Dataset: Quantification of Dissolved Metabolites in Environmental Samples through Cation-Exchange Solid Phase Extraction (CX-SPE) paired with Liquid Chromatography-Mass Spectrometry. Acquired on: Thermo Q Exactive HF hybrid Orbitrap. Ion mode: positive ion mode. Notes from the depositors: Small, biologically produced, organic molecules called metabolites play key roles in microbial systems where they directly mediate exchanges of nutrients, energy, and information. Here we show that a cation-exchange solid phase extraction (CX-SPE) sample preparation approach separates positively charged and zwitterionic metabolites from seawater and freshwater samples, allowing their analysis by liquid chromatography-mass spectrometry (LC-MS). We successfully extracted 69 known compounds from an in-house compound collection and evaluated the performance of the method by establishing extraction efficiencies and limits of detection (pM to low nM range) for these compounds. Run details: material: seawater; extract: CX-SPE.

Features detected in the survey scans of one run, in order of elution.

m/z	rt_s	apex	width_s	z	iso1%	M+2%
140.071	382	2.0e4	11	-	-	-
216.124	382	2.0e4	24	-	-	-
105.045	383	1.1e5	23	-	-	-
89.108	383	2.6e4	31	-	-	-
504.124	383	2.2e4	16	-	-	-
352.047	383	1.7e4	13	-	-	-
188.128	384	2.2e4	44	-	-	-
127.050	384	2.0e4	9	-	-	-
255.207	384	1.7e4	7	-	-	-
178.108	386	1.7e4	11	-	-	-
120.056	387	1.8e4	7	-	-	-
149.060	388	1.8e4	8	-	-	-
370.186	388	1.5e4	10	-	-	-
185.165	389	2.8e4	41	-	-	-
224.100	389	2.6e4	45	-	-	-
579.688	389	2.2e4	7	-	-	-
105.034	389	1.7e4	9	-	-	-
207.124	389	1.6e4	5	-	-	-
505.121	390	3.6e4	33	-	-	-
175.098	390	2.5e4	48	-	-	-
210.074	390	6.8e4	15	-	-	-
178.986	390	2.3e4	28	-	-	-
421.233	390	2.3e4	23	-	-	-
137.071	390	2.2e4	63	-	-	-
158.097	390	2.1e4	18	-	-	-
475.144	390	1.7e4	7	-	-	-
155.082	392	3.5e4	31	-	-	-
172.097	392	2.6e4	7	-	-	-
261.160	392	2.4e4	45	-	-	-
369.101	392	2.4e4	10	-	-	-
138.969	392	2.3e4	20	-	-	-
167.118	392	2.1e4	18	-	-	-
192.123	392	2.1e4	24	-	-	-
512.504	392	2.1e4	31	-	-	-
318.300	392	2.0e4	23	-	-	-
288.144	392	1.8e4	47	-	-	-
136.971	392	1.8e4	12	-	-	-
82.945	392	1.7e4	12	-	-	-
140.107	392	1.6e4	12	-	-	-
336.148	393	5.5e4	69	-	-	-
394.190	393	4.0e4	30	-	-	-
384.978	393	2.3e4	12	-	-	-
289.176	393	2.1e4	16	-	-	-
220.169	393	1.7e4	14	-	-	-
167.082	393	1.6e4	10	-	-	-
179.118	393	2.5e4	51	-	-	-
151.033	393	2.2e4	30	-	-	-
165.139	393	2.0e4	8	-	-	-
217.107	393	2.0e4	67	-	-	-
170.081	395	2.9e4	21	-	-	-
226.211	396	2.9e4	77	-	-	-
466.991	396	2.6e4	46	-	-	-
108.056	396	1.5e4	18	-	-	-
182.118	396	1.5e4	9	-	-	-
158.118	397	2.6e4	67	-	-	-
345.181	397	2.6e4	22	-	-	-
153.077	397	2.1e4	66	-	-	-
132.056	397	2.0e4	7	-	-	-
524.216	397	2.0e4	24	-	-	-
240.142	397	1.8e4	29	-	-	-
210.185	397	1.7e4	7	-	-	-
245.150	397	1.4e4	7	-	-	-
109.102	398	2.0e4	14	-	-	-
216.066	398	1.8e4	8	-	-	-
255.207	398	1.6e4	6	-	-	-
354.051	398	1.5e4	6	-	-	-
171.084	399	2.9e4	85	-	-	-
216.095	399	2.8e4	30	-	-	-
189.020	399	2.5e4	66	-	-	-
207.124	399	2.4e4	6	-	-	-
247.166	399	2.2e4	43	-	-	-
227.239	399	2.1e4	27	-	-	-
225.123	399	2.0e4	22	-	-	-
180.113	399	1.7e4	40	-	-	-
136.076	400	2.1e4	23	-	-	-
142.086	401	6.4e4	89	-	-	-
556.661	401	3.6e4	17	-	-	-
84.045	401	2.1e4	31	-	-	-
237.123	401	1.6e4	8	-	-	-
180.109	401	1.6e4	13	-	-	-
318.123	402	1.0e5	13	-	-	-
122.060	402	2.2e4	64	-	-	-
680.060	402	2.1e4	10	-	-	-
117.103	402	2.0e4	37	-	-	-
100.087	402	1.9e4	12	-	-	-
85.040	402	1.7e4	15	-	-	-
297.192	402	1.7e4	16	-	-	-
331.186	402	1.6e4	11	-	-	-
287.007	403	9.4e4	15	-	-	-
67.030	403	1.7e4	10	-	-	-
172.097	403	1.7e4	7	-	-	-
318.300	403	1.7e4	9	-	-	-
540.535	403	1.7e4	8	-	-	-
668.157	404	8.7e4	15	-	-	-
166.086	404	3.1e4	69	-	-	-
298.176	404	2.2e4	29	-	-	-
212.164	404	1.9e4	11	-	-	-
290.073	404	1.8e4	10	-	-	-
460.270	404	1.8e4	10	-	-	-
154.050	405	2.4e4	44	-	-	-
557.162	405	2.2e4	11	-	-	-
399.347	405	2.2e4	29	-	-	-
178.108	405	2.1e4	16	-	-	-
179.064	405	1.8e4	7	-	-	-
246.145	405	1.8e4	4	-	-	-
112.062	406	3.3e4	16	-	-	-
164.093	406	2.5e4	10	-	-	-
662.205	406	1.9e4	8	-	-	-
158.097	406	1.9e4	40	-	-	-
163.087	406	1.8e4	31	-	-	-
94.053	406	1.7e4	13	-	-	-
208.181	406	1.6e4	7	-	-	-
477.226	406	1.5e4	22	-	-	-
105.045	407	1.0e5	9	-	-	-
669.158	407	2.7e4	15	-	-	-
515.027	407	1.9e4	6	-	-	-
403.234	408	2.5e4	19	-	-	-
244.118	408	2.2e4	40	-	-	-
243.134	408	1.8e4	23	-	-	-
216.124	408	1.7e4	6	-	-	-
137.046	409	7.5e4	17	-	-	-
154.098	409	2.3e4	62	-	-	-
161.096	409	1.9e4	13	-	-	-
190.097	409	1.8e4	15	-	-	-
108.081	409	1.7e4	25	-	-	-
126.055	410	1.8e4	18	-	-	-
143.118	410	2.0e4	42	-	-	-
366.211	410	1.8e4	8	-	-	-
113.060	411	2.4e4	57	-	-	-
90.055	411	2.0e4	49	-	-	-
312.040	411	1.6e4	13	-	-	-
140.071	411	1.5e4	6	-	-	-
148.112	412	2.1e4	47	-	-	-
536.166	412	1.8e4	13	-	-	-
165.139	412	1.6e4	19	-	-	-
126.078	413	4.0e4	40	-	-	-
198.112	413	2.2e4	67	-	-	-
108.056	413	1.9e4	18	-	-	-
178.986	413	1.7e4	10	-	-	-
452.322	413	1.6e4	18	-	-	-
168.077	413	1.5e4	10	-	-	-
208.097	413	1.5e4	8	-	-	-
505.222	414	5.4e4	100	-	-	-
162.113	414	4.8e4	10	-	-	-
226.108	414	2.7e4	70	-	-	-
139.098	414	2.6e4	12	-	-	-
475.297	414	2.4e4	21	-	-	-
251.223	414	2.4e4	63	-	-	-
235.108	414	2.3e4	6	-	-	-
82.053	414	2.2e4	43	-	-	-
194.129	414	2.0e4	29	-	-	-
140.107	414	1.6e4	12	-	-	-
345.181	414	1.5e4	10	-	-	-
105.045	415	9.3e4	9	-	-	-
117.103	415	1.9e4	8	-	-	-
407.050	416	3.4e4	42	-	-	-
180.102	416	3.1e4	35	-	-	-
131.163	416	2.6e4	143	-	-	-
180.113	416	2.2e4	10	-	-	-
141.102	416	2.2e4	5	-	-	-
564.259	416	1.9e4	18	-	-	-
314.018	416	1.8e4	14	-	-	-
68.050	417	2.2e4	31	-	-	-
120.056	417	2.2e4	19	-	-	-
180.109	417	1.9e4	13	-	-	-
149.014	417	1.5e4	9	-	-	-
150.113	418	2.8e4	64	-	-	-
207.124	418	2.3e4	25	-	-	-
224.092	418	2.0e4	52	-	-	-
174.112	418	1.5e4	13	-	-	-
170.118	419	2.6e4	87	-	-	-
150.091	419	1.9e4	7	-	-	-
209.129	419	1.7e4	6	-	-	-
193.095	420	7.8e4	156	-	-	-
506.206	420	4.0e4	62	-	-	-
438.179	420	3.6e4	123	-	-	-
235.913	420	3.0e4	89	-	-	-
245.113	420	2.9e4	60	-	-	-
227.234	420	2.2e4	6	-	-	-
247.166	420	1.9e4	16	-	-	-
284.197	420	1.6e4	10	-	-	-
319.055	420	1.6e4	10	-	-	-
183.077	421	2.1e4	12	-	-	-
113.084	421	2.1e4	49	-	-	-
227.183	421	1.9e4	19	-	-	-
98.097	421	1.9e4	32	-	-	-
152.118	421	1.5e4	8	-	-	-
132.056	422	1.9e4	10	-	-	-
208.097	422	1.8e4	6	-	-	-
111.081	422	1.6e4	6	-	-	-
148.097	423	2.7e4	48	-	-	-
136.971	423	2.1e4	30	-	-	-
98.061	423	2.1e4	45	-	-	-
167.118	423	2.1e4	13	-	-	-
82.945	423	2.1e4	11	-	-	-
158.081	424	3.0e4	84	-	-	-
312.144	424	1.8e4	20	-	-	-
140.071	424	1.7e4	9	-	-	-
144.102	425	1.1e5	20	-	-	-
273.147	425	2.1e4	51	-	-	-
